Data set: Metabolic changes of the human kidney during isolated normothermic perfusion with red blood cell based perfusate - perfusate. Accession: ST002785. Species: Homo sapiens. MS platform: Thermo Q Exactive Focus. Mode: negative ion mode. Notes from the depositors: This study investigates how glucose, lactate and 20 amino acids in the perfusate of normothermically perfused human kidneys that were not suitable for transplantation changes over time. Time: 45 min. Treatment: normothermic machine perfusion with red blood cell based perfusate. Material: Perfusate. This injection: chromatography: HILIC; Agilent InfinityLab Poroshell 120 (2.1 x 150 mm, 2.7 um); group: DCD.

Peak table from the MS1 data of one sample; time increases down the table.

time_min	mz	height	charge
20.57	208.935	2.9e5	-
20.58	96.985	4.0e4	-
20.59	162.893	3.6e4	-
20.62	76.970	1.3e5	-
20.62	210.932	1.1e5	-
20.62	555.154	2.2e5	-
20.63	214.022	3.7e4	-
20.67	96.977	1.5e5	-
20.75	140.986	4.9e4	-
20.78	76.970	1.4e5	-
20.80	96.977	1.5e5	-
20.84	95.980	2.5e5	-
20.88	96.977	1.5e5	-
20.93	140.986	4.6e4	-
20.97	96.977	1.4e5	-
21.00	76.970	1.6e5	-
21.02	96.977	1.4e5	-
21.07	96.977	1.6e5	-
21.08	143.916	8.6e4	-
21.17	96.977	1.4e5	-
21.18	370.061	1.5e5	-
21.19	240.871	4.9e4	-
21.20	96.977	1.5e5	-
21.30	188.966	3.6e4	-
21.32	308.060	1.2e5	-
21.33	238.870	3.6e4	-
21.34	96.977	1.4e5	-
21.36	76.970	1.5e5	-
21.40	96.977	1.3e5	-
21.40	237.871	3.4e4	-
21.43	96.977	1.3e5	-
21.51	96.977	1.4e5	-
21.56	96.977	1.4e5	-
21.60	96.977	1.4e5	-
21.63	336.898	5.9e4	-
21.72	468.030	5.6e4	-
21.74	96.977	1.4e5	-
21.87	174.956	5.5e4	-
21.93	96.977	1.2e5	-
21.94	322.055	1.5e5	-
21.94	174.956	4.9e4	-
21.97	140.986	4.4e4	-
21.98	174.956	5.0e4	-
21.99	96.977	1.3e5	-
22.05	96.986	7.8e4	-
22.05	171.831	4.6e4	-
22.12	276.931	1.2e5	-
22.13	214.135	2.5e5	-
22.13	248.973	2.4e5	-
22.13	169.834	8.2e4	-
22.13	257.939	4.1e4	-
22.18	404.014	5.6e4	-
22.18	205.160	1.8e5	-
22.18	152.035	5.3e4	-
22.25	140.986	4.2e4	-
22.25	98.967	7.2e4	-
22.27	96.977	1.2e5	-
22.32	201.122	6.3e4	-
22.33	219.175	9.4e4	-
22.39	167.837	7.0e4	-
22.40	187.051	4.7e4	-
22.47	298.913	3.7e4	-
22.51	111.020	9.9e4	-
22.56	258.921	4.4e4	-
22.59	96.977	1.2e5	-
22.60	324.052	6.6e4	-
22.60	137.072	4.7e4	-
22.61	96.977	1.1e5	-
22.61	189.140	9.0e4	-
22.61	209.130	3.8e4	-
22.61	150.075	3.2e4	-
22.61	316.890	5.4e4	-
22.62	178.963	3.2e4	-
22.63	117.929	2.6e5	-
22.65	198.954	7.1e4	-
22.66	118.005	3.8e4	-
22.68	134.973	8.9e4	-
22.68	140.986	4.7e4	-
22.68	275.935	3.6e4	-
22.69	96.977	1.1e5	-
22.69	248.080	4.0e4	-
22.71	136.863	3.4e4	-
22.72	235.120	4.7e4	-
22.72	257.240	3.8e4	-
22.72	206.942	2.4e5	-
22.72	96.977	1.1e5	-
22.72	199.170	7.9e4	1
22.72	270.088	7.2e4	-
22.73	228.205	3.2e4	-
22.76	158.956	7.6e4	-
22.76	118.927	6.4e4	-
22.76	311.168	7.6e4	-
22.76	194.856	4.1e4	-
22.76	131.061	4.0e4	-
22.77	269.249	6.5e4	-
22.78	217.854	6.6e4	-
22.80	325.184	7.4e4	-
22.80	175.124	5.9e4	-
22.80	319.152	3.9e4	-
22.81	161.108	8.5e4	-
22.82	339.200	4.7e4	1
22.83	136.892	2.8e5	-
22.83	227.202	2.0e5	-
22.83	243.899	9.0e4	-
22.83	214.047	4.3e4	-
22.84	145.077	1.1e5	1
22.84	135.093	9.0e4	-
22.84	86.000	8.4e4	-
22.85	96.977	1.1e5	-
22.86	214.071	2.1e5	-
22.86	297.153	3.2e4	-
22.87	123.056	2.1e5	-
22.87	87.045	8.8e4	-
22.87	132.900	5.8e4	-
22.88	101.981	3.3e4	-
22.89	210.088	1.3e5	-
22.89	339.927	3.3e4	-
22.91	221.104	1.7e5	-
22.91	241.217	1.2e5	-
22.91	176.984	8.9e4	-
22.91	196.853	3.8e4	-
22.91	245.895	3.5e4	-
22.91	161.913	1.0e5	-
22.91	180.078	4.2e4	-
22.91	134.080	3.3e4	-
22.92	83.033	1.1e5	-
22.92	159.075	7.1e4	-
22.92	146.025	5.8e4	-
22.93	126.905	4.0e4	-
22.93	123.989	6.7e4	-
22.94	187.107	1.9e5	1
22.94	281.249	1.6e5	1
22.94	194.093	4.1e4	-
22.94	215.138	3.7e4	-
22.95	284.267	2.4e5	1
22.95	349.074	1.8e5	-
22.95	293.176	3.2e4	-
22.95	101.061	1.1e5	-
22.95	81.046	1.0e5	-
22.95	135.895	1.0e5	-
22.95	357.937	4.6e4	-
22.95	160.935	3.7e4	-
22.95	192.078	3.6e4	-
22.96	132.868	1.6e5	-
22.96	172.088	9.6e4	-
22.96	119.061	7.0e4	-
22.96	183.097	6.7e4	-
22.96	140.986	3.8e4	-
22.97	253.217	1.2e5	-
22.97	96.977	1.1e5	-
22.97	160.954	7.7e4	-
22.97	216.854	2.7e5	-
22.97	151.051	1.6e5	-
22.97	114.934	1.0e5	-
22.98	146.966	2.6e5	-
22.98	129.092	6.2e4	-
22.98	116.010	5.5e4	-
22.99	148.096	8.5e4	-
22.99	84.009	1.1e5	-
22.99	134.865	8.5e4	-
23.00	164.091	4.1e4	-
23.00	214.859	3.2e4	-
23.03	232.925	4.7e4	-
24.24	157.123	5.5e4	-
24.24	176.984	3.7e4	-
24.24	173.957	3.2e4	-
24.28	283.264	3.1e5	-
24.28	166.054	2.1e5	1
24.28	219.175	1.3e5	1
24.28	276.932	3.7e4	-
24.31	73.029	2.4e5	-
24.31	141.017	2.2e5	-
24.31	182.093	1.6e5	1
24.31	166.984	1.2e5	-
24.31	186.104	1.1e5	1
24.31	194.906	1.0e5	-
24.31	214.071	1.0e5	-
24.31	149.108	7.4e4	-
24.31	156.001	7.1e4	-
24.31	147.093	6.3e4	-
24.31	187.051	6.3e4	1
24.31	87.009	6.0e4	1
24.31	284.268	5.7e4	1
24.31	156.998	4.5e4	-
24.31	76.970	4.5e4	-
24.31	158.072	4.2e4	-
24.31	227.202	4.1e4	-
24.31	205.160	3.9e4	1
24.31	149.072	3.7e4	1
24.31	100.986	3.4e4	-
24.31	96.977	3.3e4	-
24.31	322.055	3.3e4	-
24.31	143.108	3.3e4	-
24.31	227.005	3.2e4	-
24.32	116.928	1.3e5	-
24.32	349.074	5.6e4	-
24.32	200.119	3.4e4	-
24.32	281.249	3.4e4	-
24.32	370.061	3.3e4	-
24.35	76.970	3.7e4	-
24.42	96.970	4.4e4	-
24.44	232.925	5.0e4	-
24.44	174.956	3.6e4	-
24.51	187.051	6.4e4	-
24.51	76.970	4.6e4	-
24.51	176.984	3.9e4	-
24.58	96.970	4.8e4	-
24.58	96.977	3.3e4	-
24.58	182.093	1.5e5	1
24.58	227.005	3.3e4	-
24.62	116.929	1.5e5	-
24.62	194.906	1.3e5	-
24.62	115.007	1.1e5	1
24.62	95.980	5.9e4	-
24.62	76.970	5.6e4	-
24.62	163.088	4.9e4	-
24.62	96.977	3.9e4	-
24.62	146.966	3.8e4	-
24.62	101.061	3.7e4	-
24.62	100.986	3.6e4	-
24.62	87.045	3.6e4	-
24.63	166.054	2.7e5	1
24.63	141.017	2.3e5	-
24.63	166.984	1.5e5	-
24.63	149.108	8.4e4	-
24.63	165.019	8.0e4	1
24.63	147.093	8.0e4	-
24.63	156.001	7.0e4	-
24.63	157.123	6.3e4	1
24.63	205.160	4.5e4	-
24.63	149.072	4.4e4	-
24.63	143.108	4.0e4	1
24.63	152.035	3.3e4	-
24.68	141.017	2.0e5	-
24.68	115.007	7.8e4	-
24.68	227.005	3.5e4	-
24.69	182.093	1.4e5	1
24.69	156.001	7.2e4	-
24.73	146.966	3.3e4	-
24.73	121.031	3.3e4	-
24.74	141.017	1.9e5	-
24.74	182.093	1.5e5	1
24.74	149.108	7.7e4	-
24.74	165.019	6.8e4	-
24.74	156.001	6.6e4	-
24.74	227.202	4.5e4	-
24.74	143.108	3.8e4	-
24.74	76.970	3.7e4	-
24.74	281.249	3.5e4	-
24.79	115.007	1.0e5	1
24.79	133.077	3.3e4	-
24.80	73.029	2.5e5	-
24.80	166.054	2.3e5	1
24.80	141.017	2.0e5	-
24.80	166.984	1.4e5	-
24.80	182.093	1.4e5	1
24.80	219.175	1.3e5	1
24.80	116.928	1.3e5	-
24.80	186.104	1.2e5	1
24.80	194.906	1.0e5	-
24.80	149.108	7.9e4	1
24.80	147.093	7.3e4	-
24.80	165.019	6.9e4	1
24.80	156.001	6.5e4	-
24.80	95.980	6.2e4	1
24.80	187.051	6.0e4	-
24.80	349.074	5.8e4	1
24.80	157.123	5.7e4	-
24.80	158.072	4.9e4	-
24.80	76.970	4.6e4	-
24.80	227.202	4.4e4	1
24.80	163.088	4.4e4	1
24.80	149.072	4.3e4	1
24.80	205.160	4.2e4	1
24.80	96.977	3.8e4	-
24.80	143.108	3.7e4	1
24.80	200.119	3.6e4	1
24.80	87.045	3.4e4	-
24.80	322.055	3.4e4	-
24.80	101.061	3.3e4	-
24.80	173.957	3.3e4	1
24.80	100.986	3.2e4	-
24.86	283.264	3.0e5	1
24.86	166.054	2.3e5	-
24.86	141.017	2.2e5	1
24.86	182.093	1.7e5	1
24.86	166.984	1.4e5	-
24.86	116.928	1.3e5	-
24.86	186.104	1.2e5	1
24.86	194.906	1.0e5	-
24.86	214.071	9.9e4	-
24.86	115.007	9.4e4	-
24.86	149.108	8.6e4	-
24.86	156.001	7.9e4	-
24.86	165.019	7.5e4	-
24.86	147.093	7.2e4	1
24.86	187.051	6.4e4	1
24.86	349.074	5.7e4	-
24.86	87.009	5.7e4	-
24.86	157.123	5.7e4	-
24.86	95.980	5.7e4	-
24.86	76.970	4.6e4	-
24.86	158.072	4.4e4	-
24.86	149.072	4.1e4	-
24.86	163.088	4.0e4	-
24.86	227.202	4.0e4	-
24.86	143.108	3.8e4	-
24.86	205.160	3.7e4	1
24.86	200.119	3.7e4	-
24.86	281.249	3.4e4	1
24.86	146.966	3.3e4	-
24.86	322.055	3.3e4	1
24.86	227.005	3.2e4	-
24.86	152.035	3.2e4	-
